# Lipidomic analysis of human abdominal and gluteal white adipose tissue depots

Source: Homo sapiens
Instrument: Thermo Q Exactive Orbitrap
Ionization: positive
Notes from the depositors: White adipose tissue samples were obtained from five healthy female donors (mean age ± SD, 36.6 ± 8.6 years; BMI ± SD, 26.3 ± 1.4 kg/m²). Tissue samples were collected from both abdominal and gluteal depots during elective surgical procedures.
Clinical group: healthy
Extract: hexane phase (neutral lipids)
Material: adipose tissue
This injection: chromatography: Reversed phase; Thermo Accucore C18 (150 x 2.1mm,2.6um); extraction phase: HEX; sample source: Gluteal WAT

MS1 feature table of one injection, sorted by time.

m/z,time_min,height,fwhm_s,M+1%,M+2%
280.163,28.33,3.1e5,520,-,-
401.218,28.38,1.3e5,464,-,-
725.613,28.38,8.5e4,32,-,-
281.212,28.38,7.1e4,11,-,-
359.859,28.47,1.1e5,327,-,-
429.844,28.47,1.1e5,331,-,-
931.777,28.47,8.1e4,83,-,-
780.671,28.47,7.9e4,43,-,-
582.511,28.47,7.7e4,46,-,-
371.885,28.47,7.5e4,32,-,-
439.383,28.51,1.5e5,507,-,-
836.735,28.51,1.1e5,436,-,-
655.337,28.51,1.0e5,442,-,-
370.296,28.56,1.0e5,385,-,-
289.178,28.56,7.8e4,32,-,-
726.625,28.60,9.6e4,286,-,-
298.246,28.60,8.4e4,37,-,-
371.327,28.60,7.5e4,62,-,-
447.279,28.65,3.5e5,581,-,-
328.082,28.65,3.3e5,510,-,-
416.355,28.65,7.6e4,19,-,-
284.962,28.69,3.2e5,404,-,-
514.411,28.69,9.2e4,56,-,-
474.380,28.73,8.7e4,118,-,-
336.239,28.73,7.5e4,43,-,-
274.882,28.78,1.3e5,396,-,-
411.173,28.82,1.7e5,496,-,-
281.212,28.82,8.6e4,45,-,-
325.201,28.91,7.2e4,59,-,-
468.816,29.00,1.6e5,380,-,-
388.255,29.00,1.0e5,273,-,-
258.137,29.00,9.8e4,203,-,-
286.908,29.00,8.6e4,56,-,-
470.813,29.05,1.5e5,385,-,-
287.222,29.05,1.2e5,415,-,-
257.100,29.09,1.2e5,423,-,-
289.178,29.09,8.5e4,21,-,-
341.094,29.09,8.3e4,35,-,-
426.219,29.09,7.3e4,19,-,-
556.944,29.09,6.5e4,29,-,-
273.185,29.18,2.8e5,518,-,-
344.866,29.18,2.0e5,459,-,-
916.796,29.18,1.5e5,445,-,-
319.285,29.18,1.1e5,401,-,-
285.299,29.18,9.0e4,363,-,-
282.280,29.18,8.7e4,16,-,-
522.386,29.18,8.4e4,37,-,-
450.359,29.18,8.1e4,24,-,-
363.172,29.22,1.1e5,418,-,-
773.276,29.22,8.7e4,150,-,-
701.255,29.22,6.9e4,16,-,-
896.721,29.27,1.2e5,190,-,-
314.278,29.27,1.0e5,120,-,-
652.553,29.31,8.3e4,27,-,-
269.175,29.31,7.4e4,24,-,-
310.238,29.31,7.3e4,24,-,-
460.364,29.35,1.2e5,447,-,-
298.246,29.35,9.0e4,16,-,-
371.327,29.35,7.9e4,13,-,-
342.869,29.40,3.2e5,456,-,-
530.407,29.40,8.8e4,181,-,-
584.474,29.44,1.8e5,570,-,-
420.333,29.44,9.7e4,72,-,-
426.219,29.49,7.7e4,19,-,-
832.242,29.49,7.3e4,27,-,-
267.196,29.53,6.7e5,584,-,-
536.804,29.53,1.5e5,412,-,-
362.226,29.58,8.5e4,51,-,-
558.511,29.58,7.7e4,13,-,-
725.613,29.58,7.7e4,43,-,-
286.908,29.58,7.2e4,37,-,-
335.257,29.58,7.2e4,24,-,-
303.290,29.58,7.2e4,19,-,-
575.848,29.62,8.3e4,64,-,-
312.226,29.62,7.8e4,24,-,-
563.823,29.75,1.3e5,420,-,-
889.807,29.75,8.6e4,32,-,-
341.094,29.75,8.3e4,32,-,-
281.212,29.75,8.2e4,32,-,-
862.750,29.80,1.3e5,458,-,-
528.913,29.80,7.4e4,29,-,-
514.411,29.84,8.8e4,75,-,-
303.158,29.84,7.8e4,93,-,-
799.680,29.89,8.9e4,29,-,-
478.179,29.89,8.8e4,117,-,-
474.380,29.89,8.5e4,112,-,-
298.246,29.93,7.4e4,29,-,-
294.241,29.98,8.2e4,35,-,-
542.929,29.98,7.7e4,24,-,-
538.801,30.02,1.6e5,382,-,-
606.788,30.02,1.4e5,353,-,-
565.820,30.02,9.1e4,136,-,-
935.807,30.02,8.8e4,29,-,-
325.201,30.02,8.1e4,51,-,-
846.487,30.02,7.8e4,24,-,-
932.794,30.02,7.7e4,19,-,-
861.775,30.02,7.6e4,29,-,-
500.396,30.02,7.1e4,24,-,-
670.563,30.07,7.2e4,37,-,-
300.217,30.11,8.3e4,59,-,-
420.333,30.15,9.0e4,32,-,-
271.116,30.15,8.1e4,16,-,-
493.351,30.20,1.6e5,470,-,-
269.248,30.20,1.5e5,533,-,-
315.254,30.20,1.4e5,437,-,-
432.282,30.24,6.8e4,19,-,-
647.385,30.29,1.5e5,445,-,-
541.452,30.29,8.7e4,29,-,-
767.785,30.29,8.0e4,48,-,-
637.562,30.33,9.4e4,53,-,-
410.857,30.38,6.1e5,431,-,-
270.280,30.38,1.2e5,415,-,-
255.196,30.38,8.8e4,88,-,-
282.280,30.38,8.3e4,160,-,-
253.180,30.42,1.2e5,409,-,-
426.219,30.42,7.7e4,40,-,-
623.305,30.42,7.2e4,29,-,-
631.810,30.47,1.1e5,299,-,-
478.928,30.47,8.1e4,24,-,-
725.613,30.47,8.1e4,45,-,-
271.189,30.47,7.6e4,21,-,-
284.911,30.51,2.4e5,504,-,-
260.949,30.51,9.1e4,200,-,-
437.347,30.51,8.5e4,48,-,-
341.094,30.51,7.8e4,19,-,-
652.553,30.55,9.4e4,37,-,-
587.548,30.55,9.3e4,149,-,-
565.820,30.55,8.4e4,27,-,-
362.226,30.55,6.9e4,27,-,-
918.811,30.64,1.6e5,472,62,-
793.713,30.64,9.9e4,112,-,-
336.239,30.64,8.9e4,24,-,-
665.462,30.64,8.3e4,45,-,-
917.800,30.64,8.3e4,59,-,-
269.175,30.64,7.6e4,59,-,-
385.155,30.73,1.8e5,440,-,-
497.832,30.73,8.5e4,107,-,-
553.461,30.78,1.1e5,331,-,-
464.912,30.78,8.8e4,141,-,-
464.359,30.78,7.9e4,29,-,-
754.655,30.78,7.7e4,16,-,-
453.399,30.82,9.1e4,160,-,-
286.908,30.82,7.9e4,51,-,-
488.359,30.87,8.6e4,43,-,-
889.770,30.87,8.1e4,40,-,-
582.511,30.87,7.3e4,40,-,-
469.330,30.91,2.5e5,440,34,-
298.246,30.91,9.0e4,40,-,-
429.262,31.00,1.9e5,461,-,-
819.730,31.04,8.9e4,19,-,-
337.274,31.09,8.0e4,53,-,-
341.094,31.09,7.8e4,43,-,-
846.486,31.09,7.1e4,19,-,-
540.448,31.13,2.6e5,584,28,-
432.333,31.13,7.6e4,32,-,-
1032.774,31.13,7.5e4,16,-,-
261.077,31.18,1.9e5,344,-,-
289.178,31.18,9.4e4,184,-,-
601.522,31.18,8.4e4,115,-,-
557.865,31.18,7.6e4,16,-,-
385.236,31.22,1.6e5,426,-,-
604.791,31.22,1.4e5,377,-,-
275.201,31.22,8.7e4,227,-,-
931.853,31.22,8.4e4,59,-,-
310.238,31.22,7.6e4,24,-,-
415.273,31.26,3.4e5,461,-,-
891.785,31.26,2.1e5,512,-,-
740.640,31.26,9.7e4,364,-,-
917.800,31.26,8.9e4,48,-,-
614.566,31.26,8.0e4,56,-,-
935.807,31.26,6.8e4,24,-,-
924.751,31.31,8.6e4,24,-,-
426.219,31.31,8.3e4,32,-,-
442.302,31.35,2.1e5,459,-,-
674.776,31.35,1.2e5,267,-,-
550.219,31.35,9.5e4,29,-,-
546.832,31.40,4.4e5,318,-,-
480.842,31.40,3.0e5,320,-,-
685.437,31.40,2.3e5,401,-,-
712.609,31.40,9.1e4,45,-,-
766.693,31.40,8.9e4,80,-,-
359.859,31.40,8.1e4,24,-,-
558.511,31.40,7.9e4,24,-,-
420.333,31.40,7.8e4,64,-,-
500.396,31.40,7.6e4,72,-,-
685.205,31.44,2.3e5,557,-,-
888.766,31.44,2.0e5,291,-,-
311.258,31.44,1.5e5,541,-,-
286.908,31.44,9.0e4,67,-,-
896.719,31.44,8.3e4,27,-,-
303.158,31.44,8.3e4,93,-,-
478.928,31.44,8.0e4,29,-,-
362.226,31.49,7.1e4,27,-,-
575.848,31.53,8.2e4,48,-,-
659.289,31.58,1.7e5,339,-,-
391.108,31.66,1.9e5,307,-,-
569.435,31.71,1.7e5,304,-,-
502.375,31.71,8.9e4,72,-,-
432.333,31.71,8.4e4,32,-,-
425.216,31.75,3.4e5,469,-,-
556.443,31.75,3.0e5,589,35,-
548.829,31.75,2.8e5,307,-,-
328.012,31.75,1.7e5,502,-,-
381.226,31.75,1.1e5,264,-,-
478.179,31.75,8.8e4,59,-,-
698.594,31.75,8.2e4,48,-,-
891.823,31.75,8.0e4,21,-,-
703.868,31.75,7.7e4,29,-,-
393.299,31.80,8.3e5,464,-,-
682.807,31.80,3.1e5,248,-,-
750.795,31.80,2.6e5,245,-,-
255.232,31.80,2.0e5,581,-,-
430.244,31.80,1.9e5,309,-,-
333.301,31.80,1.0e5,396,-,-
497.425,31.80,9.2e4,184,-,-
450.359,31.80,8.3e4,24,-,-
930.779,31.80,6.9e4,27,-,-
521.383,31.84,2.6e5,512,-,-
835.767,31.84,8.7e4,64,-,-
550.219,31.84,8.7e4,43,-,-
271.116,31.84,7.4e4,24,-,-
954.757,31.89,1.1e5,139,-,-
337.216,31.93,8.0e4,21,-,-
340.293,31.93,7.4e4,35,-,-
572.489,31.93,7.2e4,13,-,-
455.314,31.98,1.4e5,456,-,-
299.222,31.98,7.3e4,24,-,-
269.175,31.98,7.2e4,21,-,-
309.206,32.02,2.9e5,533,-,-
289.274,32.02,1.4e5,461,-,-
255.196,32.02,8.4e4,61,-,-
523.473,32.02,8.1e4,53,-,-
336.129,32.06,3.6e5,467,-,-
616.817,32.06,2.7e5,248,-,-
267.173,32.06,2.1e5,539,-,-
251.164,32.06,1.1e5,353,-,-
281.212,32.06,9.5e4,133,-,-
712.609,32.06,8.3e4,35,-,-
319.225,32.06,7.6e4,27,-,-
352.898,32.11,1.2e6,341,-,-
478.845,32.11,4.6e5,347,-,-
412.854,32.11,4.0e5,451,-,-
394.303,32.11,2.4e5,456,-,-
348.991,32.11,2.2e5,331,-,-
684.804,32.11,2.0e5,229,-,-
281.174,32.11,1.5e5,512,-,-
742.763,32.11,1.0e5,229,-,-
522.386,32.11,8.9e4,157,-,-
615.487,32.11,8.5e4,29,-,-
299.147,32.11,7.7e4,88,-,-
441.299,32.15,6.8e5,467,-,-
252.189,32.15,1.5e5,472,-,-
740.766,32.15,1.0e5,226,-,-
427.246,32.15,8.3e4,69,-,-
470.334,32.15,8.0e4,35,-,-
765.645,32.15,7.9e4,19,-,-
354.895,32.20,3.8e5,317,-,-
349.061,32.20,2.8e5,336,-,-
866.778,32.20,1.1e5,390,-,-
808.749,32.20,8.8e4,21,-,-
614.820,32.24,4.0e5,261,-,-
284.994,32.24,1.5e5,323,-,-
686.440,32.24,1.2e5,310,-,-
288.956,32.24,1.1e5,358,-,-
293.174,32.24,1.0e5,342,-,-
687.202,32.24,7.2e4,13,-,-
818.782,32.29,1.9e5,213,-,-
752.792,32.29,1.7e5,232,-,-
820.780,32.29,1.4e5,200,-,-
672.778,32.29,1.3e5,288,-,-
488.957,32.29,1.3e5,267,-,-
337.235,32.29,1.1e5,385,-,-
260.949,32.29,8.1e4,61,-,-
497.832,32.37,9.2e4,24,-,-
628.500,32.42,1.3e5,475,-,-
420.969,32.42,1.0e5,173,-,-
352.247,32.42,8.2e4,16,-,-
565.819,32.42,7.7e4,13,-,-
453.399,32.42,7.5e4,19,-,-
505.864,32.46,3.0e5,496,-,-
454.294,32.46,1.3e5,339,-,-
439.873,32.46,1.2e5,437,-,-
507.861,32.46,1.0e5,243,-,-
275.201,32.46,8.6e4,56,-,-
335.257,32.46,8.0e4,24,-,-
429.241,32.51,6.7e5,299,-,-
437.876,32.51,3.6e5,504,-,-
573.851,32.51,2.7e5,272,-,-
641.839,32.51,2.4e5,216,-,-
709.826,32.51,2.2e5,205,-,-
777.814,32.51,1.8e5,184,-,-
919.815,32.51,9.5e4,21,-,-
326.379,32.55,1.5e6,602,24,-
488.874,32.55,1.3e6,261,-,-
556.861,32.55,1.2e6,226,8,34
624.849,32.55,1.1e6,192,9,30
422.883,32.55,5.4e5,272,-,-
259.133,32.55,5.3e5,317,-,-
490.870,32.55,4.7e5,232,-,-
890.781,32.55,3.2e5,531,-,-
332.332,32.55,3.2e5,584,-,-
343.296,32.55,3.0e5,578,-,-
340.358,32.55,2.5e5,549,-,-
350.988,32.55,2.0e5,350,-,-
845.801,32.55,1.8e5,29,-,-
913.788,32.55,1.3e5,29,-,-
258.137,32.55,1.2e5,128,-,-
439.151,32.55,1.1e5,19,-,-
303.158,32.55,1.0e5,16,-,-
493.123,32.55,1.0e5,13,-,-
932.792,32.55,7.9e4,37,-,-
447.905,32.60,9.9e5,21,-,-
692.836,32.60,9.5e5,136,12,30
515.893,32.60,8.4e5,21,-,-
760.823,32.60,8.3e5,93,-,-
270.978,32.60,8.0e5,88,-,-
583.880,32.60,7.9e5,16,-,-
651.868,32.60,6.8e5,16,-,-
828.811,32.60,6.6e5,35,-,-
423.200,32.60,6.6e5,296,21,-
379.917,32.60,6.4e5,45,-,-
451.231,32.60,6.2e5,234,20,-
719.855,32.60,6.0e5,16,-,-
787.842,32.60,5.3e5,13,-,-
299.111,32.60,4.7e5,358,-,-
964.785,32.60,4.3e5,13,-,-
765.838,32.60,4.3e5,8,-,-
896.799,32.60,4.3e5,13,-,-
365.106,32.60,3.8e5,16,-,-
855.829,32.60,3.7e5,16,-,-
923.816,32.60,3.2e5,13,-,-
991.804,32.60,2.8e5,13,-,-
762.821,32.60,2.8e5,61,-,-
1032.772,32.60,2.8e5,13,-,-
311.930,32.60,2.8e5,250,-,-
935.806,32.60,2.7e5,11,-,-
365.278,32.60,2.6e5,19,-,-
406.953,32.60,2.6e5,16,-,-
417.346,32.60,2.5e5,197,-,-
830.809,32.60,2.3e5,16,-,-
746.891,32.60,2.2e5,11,-,-
745.352,32.60,1.7e5,11,-,-
294.241,32.60,1.5e5,80,-,-
261.111,32.60,1.5e5,323,-,-
651.336,32.60,1.5e5,237,-,-
966.784,32.60,1.4e5,16,-,-
479.263,32.60,1.3e5,291,-,-
623.305,32.60,1.2e5,21,-,-
766.693,32.60,9.0e4,24,-,-
319.225,32.60,8.3e4,21,-,-
1110.790,32.64,1.4e6,11,-,-
804.846,32.64,1.3e6,11,-,-
736.858,32.64,1.2e6,11,-,-
872.833,32.64,1.1e6,11,-,-
1178.777,32.64,1.0e6,11,-,-
256.962,32.64,9.5e5,16,-,-
514.876,32.64,8.5e5,13,-,-
668.871,32.64,8.5e5,11,-,-
940.821,32.64,7.2e5,11,-,-
273.168,32.64,7.1e5,24,-,-
582.863,32.64,6.6e5,13,-,-
460.925,32.64,6.4e5,13,-,-
650.851,32.64,6.0e5,13,-,-
718.838,32.64,5.1e5,11,-,-
528.913,32.64,4.8e5,13,-,-
351.100,32.64,4.8e5,27,-,-
596.900,32.64,4.4e5,11,-,-
474.941,32.64,4.3e5,13,-,-
786.826,32.64,3.7e5,11,-,-
732.874,32.64,3.3e5,11,-,-
542.929,32.64,3.2e5,13,-,-
664.888,32.64,3.2e5,11,-,-
880.820,32.64,3.1e5,11,-,-
812.832,32.64,2.9e5,8,-,-
392.937,32.64,2.9e5,13,-,-
610.916,32.64,2.7e5,13,-,-
678.903,32.64,2.5e5,11,-,-
864.765,32.64,2.4e5,517,-,-
304.155,32.64,2.3e5,32,-,-
259.152,32.64,2.3e5,35,-,-
800.863,32.64,2.2e5,11,-,-
257.136,32.64,1.9e5,35,-,-
271.189,32.64,1.5e5,35,-,-
317.115,32.64,1.5e5,115,-,-
331.210,32.64,1.4e5,13,-,-
457.277,32.64,1.3e5,40,-,-
315.178,32.64,1.3e5,29,-,-
301.162,32.64,9.5e4,16,-,-
436.871,32.68,1.4e6,16,-,-
368.883,32.68,1.3e6,16,-,-
446.888,32.68,1.2e6,13,-,-
504.859,32.68,1.1e6,16,-,-
378.901,32.68,9.6e5,13,-,-
572.847,32.68,8.8e5,16,-,-
640.834,32.68,7.2e5,13,-,-
708.821,32.68,5.9e5,11,-,-
776.808,32.68,5.3e5,11,-,-
844.795,32.68,4.3e5,11,-,-
854.813,32.68,3.5e5,11,-,-
912.783,32.68,3.2e5,11,-,-
